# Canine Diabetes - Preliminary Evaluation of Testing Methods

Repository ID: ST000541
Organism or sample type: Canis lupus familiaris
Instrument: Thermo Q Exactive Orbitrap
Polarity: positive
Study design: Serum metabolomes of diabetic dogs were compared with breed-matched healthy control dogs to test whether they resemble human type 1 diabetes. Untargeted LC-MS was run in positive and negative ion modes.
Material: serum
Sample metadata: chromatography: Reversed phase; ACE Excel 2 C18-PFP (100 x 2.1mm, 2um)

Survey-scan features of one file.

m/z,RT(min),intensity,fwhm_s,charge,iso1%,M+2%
546.830,0.67,1.6e6,1,-,-,-
284.909,0.67,6.8e6,1,1,3,33
410.855,0.67,4.0e6,1,1,4,65
478.843,0.67,2.1e6,1,-,-,-
216.922,0.67,5.8e7,2,1,2,31
191.076,0.67,6.9e6,2,1,6,-
342.868,0.67,5.2e6,2,1,4,64
169.094,0.67,2.4e6,5,1,7,-
470.811,0.67,1.6e6,2,-,-,-
468.814,0.67,1.6e6,2,-,-,-
274.880,0.68,7.2e6,2,1,3,64
400.826,0.68,3.1e6,2,1,3,92
150.932,0.68,3.0e6,2,-,-,-
148.935,0.68,8.6e6,2,-,-,-
460.782,0.68,1.8e6,2,-,-,-
264.852,0.68,7.4e6,2,1,1,100
324.807,0.68,3.4e6,2,-,-,-
392.794,0.68,3.4e6,2,1,3,46
390.797,0.68,2.7e6,2,-,-,-
322.810,0.68,2.6e6,2,-,-,-
268.846,0.68,2.4e6,2,-,-,-
210.887,0.68,2.2e6,2,-,-,-
382.766,0.68,1.9e6,2,-,-,-
450.753,0.68,1.6e6,2,-,-,-
80.948,0.69,3.9e7,2,-,-,-
206.893,0.69,2.1e7,2,1,1,64
82.945,0.69,1.4e7,2,-,-,-
138.906,0.69,1.0e7,2,-,-,-
140.903,0.69,7.0e6,2,-,-,-
332.839,0.69,3.9e6,2,1,3,97
326.804,0.69,1.5e6,2,-,-,-
96.922,0.69,6.3e6,2,-,-,-
232.896,0.69,5.6e6,2,1,3,38
222.867,0.69,3.7e6,2,-,-,-
224.864,0.69,2.6e6,2,-,-,-
98.919,0.69,2.2e6,2,-,-,-
216.014,0.69,1.6e6,1,-,-,-
219.082,0.69,1.8e7,1,1,6,-
200.040,0.69,6.2e6,1,1,6,-
235.056,0.69,3.6e6,1,1,6,8
120.003,0.69,2.1e6,2,-,-,-
112.896,0.69,1.6e6,2,-,-,-
287.069,0.69,1.5e6,1,-,-,-
213.074,0.70,5.5e6,1,-,-,-
197.101,0.70,4.3e7,1,1,6,-
134.019,0.70,2.5e6,1,-,-,-
211.141,0.70,1.9e6,1,-,-,-
156.077,0.70,6.9e7,1,1,7,-
219.026,0.70,5.8e7,1,1,7,7
256.820,0.70,8.5e6,1,-,-,-
254.823,0.70,6.5e6,1,-,-,-
196.865,0.70,6.5e6,2,-,-,-
198.862,0.70,5.9e6,2,-,-,-
147.113,0.70,4.7e6,1,1,7,-
110.071,0.70,4.6e6,1,-,-,-
258.817,0.70,4.0e6,1,-,-,-
225.034,0.70,3.3e6,1,-,-,-
372.737,0.70,2.4e6,1,-,-,-
314.779,0.70,2.2e6,1,-,-,-
113.107,0.70,2.1e6,1,-,-,-
374.734,0.70,2.0e6,1,-,-,-
200.859,0.70,1.8e6,2,-,-,-
316.775,0.70,1.6e6,1,-,-,-
150.013,0.70,1.6e6,2,-,-,-
312.781,0.70,1.5e6,1,-,-,-
175.119,0.71,1.2e8,1,1,6,1
178.058,0.71,2.4e7,1,1,6,-
161.128,0.71,7.1e6,1,1,10,-
194.032,0.71,3.9e6,1,-,-,-
376.927,0.71,3.0e6,1,-,-,-
106.050,0.71,2.7e6,1,-,-,-
187.119,0.71,2.2e6,1,-,-,-
494.841,0.71,1.6e6,1,-,-,-
261.011,0.71,1.1e7,1,1,8,33
318.969,0.71,7.4e6,1,1,8,66
378.924,0.71,3.1e6,1,-,-,-
142.047,0.71,2.0e6,1,-,-,-
164.029,0.71,1.5e6,1,-,-,-
191.040,0.71,7.1e6,1,1,7,-
155.043,0.71,3.3e6,1,-,-,-
133.061,0.71,3.0e6,2,-,-,-
203.052,0.71,9.4e8,2,1,7,1
189.159,0.71,2.6e7,2,1,10,-
192.074,0.71,2.5e7,1,1,8,-
148.004,0.71,7.6e6,2,-,-,-
83.060,0.71,1.8e6,3,-,-,-
383.115,0.72,4.1e7,3,1,14,4
126.022,0.72,1.3e7,1,-,-,-
249.095,0.72,1.1e7,1,1,9,-
185.032,0.72,7.5e6,3,1,6,7
205.128,0.72,2.1e6,1,-,-,-
169.058,0.72,1.8e8,2,1,6,1
170.092,0.72,1.2e8,2,1,7,-
151.047,0.72,9.9e6,2,1,5,-
152.032,0.72,8.9e6,2,1,6,-
114.060,0.72,8.9e6,1,-,-,-
270.117,0.72,7.2e6,2,1,10,-
90.055,0.73,3.4e7,2,1,4,-
145.049,0.73,2.3e7,2,1,7,-
325.112,0.73,2.1e7,2,1,13,3
127.039,0.73,1.9e7,2,1,6,-
85.028,0.73,1.5e7,2,1,5,-
198.097,0.73,1.4e7,5,1,7,-
97.028,0.73,1.1e7,2,1,6,-
109.028,0.73,3.1e6,2,1,5,-
124.087,0.73,2.4e6,2,-,-,-
342.138,0.73,1.9e6,2,-,-,-
120.065,0.73,6.7e7,2,1,5,-
227.113,0.73,3.9e7,1,1,9,1
144.065,0.73,1.0e7,2,1,7,-
102.055,0.73,4.7e6,3,1,5,-
84.044,0.73,2.3e6,2,1,4,-
74.060,0.73,2.0e6,3,-,-,-
101.071,0.73,1.6e6,2,-,-,-
147.076,0.73,3.3e8,2,1,6,1
130.050,0.73,7.3e7,2,1,5,-
163.060,0.73,1.1e7,2,1,8,-
117.054,0.73,5.5e6,2,1,6,-
180.086,0.73,4.1e6,4,1,9,-
148.073,0.73,2.5e6,2,-,-,-
290.075,0.73,2.1e6,3,2,21,-
99.044,0.73,1.7e6,2,1,6,-
157.170,0.74,1.5e6,2,-,-,-
132.065,0.74,6.4e7,2,1,6,1
391.101,0.74,8.6e6,2,1,14,3
154.047,0.74,3.1e6,3,1,6,-
390.104,0.74,2.1e6,2,-,-,-
223.092,0.75,1.1e7,2,1,8,2
241.102,0.75,1.0e7,2,1,8,2
244.128,0.75,1.4e6,1,1,10,-
258.109,0.75,2.3e7,2,1,9,2
175.144,0.75,1.7e7,2,1,8,-
280.091,0.75,1.4e7,2,1,9,1
218.149,0.75,1.7e6,2,1,10,-
189.134,0.76,5.1e7,2,1,7,-
241.129,0.76,1.2e7,2,1,10,1
148.042,0.76,5.8e6,2,1,6,4
245.074,0.76,4.0e6,2,1,9,-
121.072,0.76,1.6e8,2,1,2,-
198.123,0.76,2.4e7,2,1,10,-
148.060,0.76,9.5e6,2,1,6,1
122.069,0.76,2.4e6,2,-,-,-
149.026,0.76,1.8e6,3,-,-,-
309.128,0.76,1.5e6,2,1,11,-
166.053,0.76,9.6e7,3,1,5,5
188.035,0.76,5.2e7,2,1,5,4
120.077,0.76,8.2e6,3,-,-,-
120.102,0.76,1.6e6,2,-,-,-
198.085,0.76,2.4e7,2,1,6,1
150.112,0.76,2.5e6,1,1,7,-
204.009,0.76,2.3e6,1,1,5,10
214.058,0.77,1.5e6,1,1,7,8
140.068,0.77,2.3e7,1,1,5,-
306.213,0.77,4.3e6,1,1,14,5
176.103,0.78,5.8e7,3,1,6,-
257.146,0.78,2.0e7,1,1,11,1
159.076,0.78,1.1e7,3,1,7,-
118.062,0.78,3.2e6,2,1,3,-
93.055,0.78,1.6e6,2,-,-,-
100.050,0.80,2.7e6,2,-,-,-
235.165,0.80,5.7e7,3,1,11,1
134.081,0.80,4.7e6,3,1,7,-
118.086,0.81,1.0e9,2,1,6,-
159.051,0.81,4.5e7,2,1,4,1
181.033,0.81,1.2e7,2,1,4,-
116.046,0.81,7.3e6,2,1,3,-
119.083,0.81,3.4e6,2,-,-,-
140.068,0.81,1.1e7,2,1,5,-
128.521,0.81,2.3e6,2,-,-,-
104.107,0.82,8.6e7,2,1,6,-
104.071,0.82,7.1e7,2,1,5,-
221.185,0.82,4.7e7,3,1,11,1
115.087,0.82,6.8e6,2,-,-,-
182.048,0.83,6.8e6,2,-,-,-
70.065,0.85,1.5e7,2,1,5,-
191.150,0.85,7.3e6,2,1,7,-
130.061,0.85,4.6e6,2,1,4,-
116.070,0.85,1.1e9,2,1,6,-
138.052,0.85,1.7e7,2,1,5,-
117.068,0.85,3.4e6,2,-,-,-
231.133,0.85,3.5e6,2,1,15,-
112.051,0.86,4.2e6,2,-,-,-
132.102,0.86,2.7e6,2,-,-,-
171.051,0.86,5.6e6,2,1,6,-
161.092,0.86,2.8e6,2,1,7,-
147.022,0.86,1.5e6,2,-,-,-
129.066,0.87,2.5e7,2,1,6,1
217.154,0.87,2.6e6,2,1,11,-
193.154,0.87,2.6e6,1,1,7,-
254.149,0.87,2.1e6,1,1,13,-
137.071,0.88,2.1e7,3,1,7,1
148.097,0.88,7.2e6,2,1,7,-
106.086,0.88,1.8e6,2,1,5,-
79.018,0.89,2.4e6,5,-,-,-
135.095,0.89,9.2e6,2,1,4,-
119.016,0.89,3.8e6,2,1,4,4
132.077,0.89,9.9e7,2,1,4,-
151.144,0.89,4.6e7,2,1,7,-
76.076,0.89,2.8e7,2,1,4,-
162.076,0.89,4.0e6,2,1,7,-
152.037,0.89,2.4e6,2,1,3,5
136.043,0.89,1.6e6,2,-,-,-
189.134,0.91,7.8e6,2,-,-,-
114.066,0.92,6.1e8,2,1,5,-
227.124,0.92,3.7e7,2,1,8,1
115.063,0.92,7.5e6,2,1,5,-
190.118,0.92,6.8e6,3,1,7,-
136.048,0.92,6.3e6,2,1,5,-
249.106,0.92,3.6e6,1,1,8,15
179.004,0.92,2.9e6,2,1,6,-
79.018,0.92,2.4e6,1,-,-,-
243.144,0.92,2.0e6,2,1,12,-
189.061,0.92,1.9e6,2,1,5,-
138.055,0.93,4.3e7,2,1,7,-
162.112,0.94,2.6e8,2,1,8,1
323.217,0.94,1.5e6,2,1,16,-
143.997,0.94,2.2e6,14,-,-,-
210.060,0.95,1.5e6,2,1,8,-
175.107,0.96,2.7e7,2,1,7,1
143.081,0.98,2.9e6,2,1,7,2
132.102,0.98,5.6e6,2,1,6,-
203.150,1.00,1.1e7,2,1,8,1
120.065,1.01,3.5e6,2,1,4,-
88.023,1.01,2.1e6,10,-,-,-
144.102,1.01,1.9e7,2,1,8,-
175.107,1.02,2.1e7,3,1,8,1
148.097,1.03,4.3e6,5,1,7,-
99.531,1.03,4.3e6,13,-,-,-
229.129,1.03,2.2e6,2,1,10,-
143.081,1.05,1.6e6,3,1,7,-
148.060,1.07,2.8e6,2,1,6,-
141.066,1.07,1.7e7,2,1,7,1
198.087,1.07,2.3e6,2,1,9,-
203.034,1.09,2.4e6,2,-,-,-
298.131,1.09,1.7e6,2,-,-,-
181.052,1.09,1.7e6,2,-,-,-
118.086,1.10,1.6e9,3,1,6,-
119.083,1.10,5.4e6,3,-,-,-
203.052,1.10,2.4e6,4,-,-,-
72.081,1.11,1.2e8,3,1,5,-
140.068,1.11,1.3e7,3,1,5,-
148.096,1.12,1.8e6,3,-,-,-
144.102,1.12,3.2e6,2,1,12,-
217.118,1.13,1.9e6,2,1,11,-
160.096,1.14,3.7e6,2,1,8,-
129.102,1.15,5.0e6,2,1,6,1
171.076,1.15,5.2e6,2,1,7,-
104.071,1.17,2.0e6,2,1,5,-
173.042,1.18,2.1e6,2,1,5,-
174.991,1.19,4.2e6,4,1,5,1
118.050,1.19,2.4e6,2,1,5,-
148.097,1.19,9.0e7,2,1,7,1
119.018,1.19,6.3e6,3,-,-,-
170.078,1.19,3.0e6,1,1,6,-
128.023,1.19,2.8e6,3,1,3,2
193.002,1.19,1.6e6,4,-,-,-
130.526,1.20,3.4e6,3,1,2,-
74.024,1.20,3.0e6,2,1,2,-
106.023,1.20,2.3e6,4,-,-,-
94.515,1.20,1.5e6,3,-,-,-
130.086,1.20,3.2e7,2,1,7,-
103.520,1.20,4.9e6,4,1,2,3
133.061,1.20,9.4e6,1,1,4,1
155.042,1.20,2.7e6,2,1,4,-
205.028,1.20,1.8e6,3,1,11,-
135.003,1.20,1.7e6,4,-,-,-
233.982,1.20,1.5e6,3,1,8,-
115.028,1.21,9.1e6,4,1,1,-
115.050,1.21,3.3e6,1,1,7,-
280.138,1.21,1.4e7,2,1,12,2
242.160,1.21,2.3e6,2,1,11,-
219.097,1.21,1.8e6,2,1,9,-
262.128,1.21,1.7e6,1,1,13,-
146.117,1.22,6.0e7,2,1,8,-
141.066,1.22,3.0e6,2,1,7,-
134.081,1.23,2.5e6,2,1,6,-
144.102,1.24,4.3e6,2,1,8,-
189.123,1.24,1.1e7,2,1,9,1
189.087,1.27,4.8e6,3,1,8,1
219.133,1.29,8.8e6,3,1,9,1
102.055,1.29,2.5e6,2,1,5,-
129.066,1.36,2.6e6,3,1,5,-
141.958,1.36,5.5e6,289,1,3,3
148.043,1.36,2.6e6,5,-,-,-
104.053,1.38,7.9e6,3,1,5,5
166.053,1.38,3.1e6,7,1,6,5
172.040,1.38,3.1e6,3,1,5,-
150.058,1.38,2.1e8,3,1,5,5
133.032,1.38,2.1e7,3,1,5,4
267.058,1.39,2.8e6,2,1,10,-
245.076,1.41,2.4e6,3,1,10,-
186.112,1.43,5.2e6,3,1,10,1
131.045,1.43,3.7e6,3,1,4,-
88.023,1.52,2.6e6,55,-,-,-
130.097,1.52,1.7e6,3,1,6,-
99.531,1.53,5.4e6,55,1,0,3
142.061,1.53,1.1e7,3,1,5,-
547.199,1.53,2.0e6,2,1,25,5
274.103,1.53,4.4e7,3,1,11,2
123.055,1.55,9.1e6,3,1,6,-
141.066,1.55,6.3e6,3,1,6,-
244.092,1.55,1.7e6,3,1,9,-
159.969,1.57,3.1e6,78,-,-,-
146.092,1.57,8.2e6,3,1,5,-
143.118,1.68,1.8e6,8,1,7,-
130.050,1.77,3.7e7,3,1,5,1
169.035,1.77,6.1e6,3,1,5,-
134.534,1.77,2.3e6,4,1,1,-
152.032,1.77,2.6e6,3,1,6,-
116.071,1.84,2.5e6,4,1,5,-
132.065,1.85,3.3e6,4,1,6,1
114.055,1.85,2.9e6,4,1,6,-
154.047,1.85,2.1e6,3,1,6,-
139.050,1.93,3.7e6,3,1,6,-
182.103,1.95,1.9e6,4,1,7,-
137.046,1.96,3.3e7,3,1,6,-
155.081,1.96,1.1e7,3,1,8,1
128.070,1.96,1.5e6,3,1,7,-
159.027,1.96,4.7e6,5,1,5,1
295.066,1.96,2.7e6,3,1,11,1
109.520,1.98,2.5e6,4,1,2,3
103.039,1.99,2.1e6,4,1,5,-
189.007,2.08,2.0e6,4,1,6,-
142.061,2.08,1.4e7,3,1,5,-
87.044,2.08,8.1e6,3,1,4,-
133.033,2.08,3.1e6,2,1,2,3
105.055,2.08,1.9e6,3,1,5,-
127.036,2.08,1.8e6,3,1,4,-
113.031,2.08,1.8e6,5,-,-,-
122.036,2.08,1.7e6,4,-,-,-
258.108,2.09,1.2e7,3,1,11,1
515.209,2.09,2.2e6,2,1,24,5
204.979,2.09,1.9e6,4,-,-,-
228.097,2.12,2.1e6,2,1,10,-
112.050,2.13,6.5e6,2,1,5,-
160.096,2.14,6.1e6,3,1,8,-
250.079,2.14,2.4e6,2,1,12,-
190.118,2.15,7.1e6,3,1,8,-
132.102,2.16,9.0e8,4,1,7,-
86.096,2.16,6.5e7,4,1,6,-
116.071,2.16,5.8e6,4,1,6,-
154.083,2.16,1.1e7,4,1,6,-
133.099,2.17,3.1e6,4,-,-,-
134.105,2.18,3.0e6,5,-,-,-
220.100,2.23,2.8e6,5,1,9,-
130.050,2.24,1.9e6,5,1,6,-
101.023,2.25,3.2e6,3,1,4,-
128.045,2.26,1.9e6,3,1,4,-
122.036,2.29,5.2e6,5,-,-,-
133.033,2.30,1.0e7,3,1,2,2
87.044,2.30,3.1e6,3,1,5,-
105.055,2.30,2.5e6,3,1,5,-
176.051,2.30,5.9e6,3,2,14,-
144.541,2.30,4.4e6,3,1,1,3
189.007,2.30,3.5e6,5,1,6,1
204.979,2.30,2.0e6,4,1,6,-
142.039,2.30,1.6e6,3,-,-,-
110.528,2.30,3.9e6,5,1,1,3
113.031,2.30,2.0e6,6,-,-,-
147.076,2.34,2.4e6,3,1,5,1
88.023,2.38,2.3e6,14,-,-,-
153.040,2.40,4.0e6,3,1,6,-
141.158,2.42,2.0e6,2,-,-,-
142.164,2.42,1.8e7,2,1,7,-
132.102,2.44,1.2e9,6,1,7,-
86.096,2.44,7.6e7,6,1,5,-
154.083,2.44,1.6e7,6,-,-,-
133.099,2.44,4.2e6,5,-,-,-
138.122,2.44,1.5e7,6,-,-,-
134.105,2.47,4.0e6,7,-,-,-
79.018,2.57,3.3e6,289,-,-,-
258.108,2.82,2.3e6,4,1,12,2
160.133,2.84,3.3e6,6,-,-,-
139.050,2.84,3.1e6,4,1,7,-
162.058,2.86,2.5e6,4,-,-,-
294.154,2.94,1.7e6,5,1,13,-
88.023,3.32,2.7e6,202,-,-,-
140.068,3.33,1.5e6,109,1,5,-
165.054,3.35,8.5e6,4,1,9,-
188.101,3.35,7.1e6,4,1,3,-
182.081,3.35,9.4e7,4,1,10,-
136.076,3.35,5.2e6,4,1,8,-
204.063,3.35,3.8e6,3,1,9,1
214.107,3.71,2.1e6,5,1,11,1
155.081,4.25,3.3e6,7,-,-,-
204.123,4.71,2.1e7,8,1,10,1
84.960,4.82,1.7e6,200,-,-,-
143.997,4.83,2.3e6,227,-,-,-
102.970,4.86,2.9e6,190,-,-,-
122.057,4.94,1.7e6,15,-,-,-
100.076,4.96,3.7e6,15,1,7,-
268.103,5.64,4.5e6,6,1,11,-
395.410,5.90,2.1e6,6,-,-,-
198.209,5.90,2.6e7,5,2,27,-
132.475,5.91,1.3e7,5,3,27,-
182.985,5.94,2.7e6,68,-,-,-
229.154,5.95,3.7e6,3,1,12,1
174.123,6.02,5.1e6,2,1,7,-
202.180,6.02,3.1e6,2,1,11,1
99.531,6.09,7.3e6,130,-,-,-
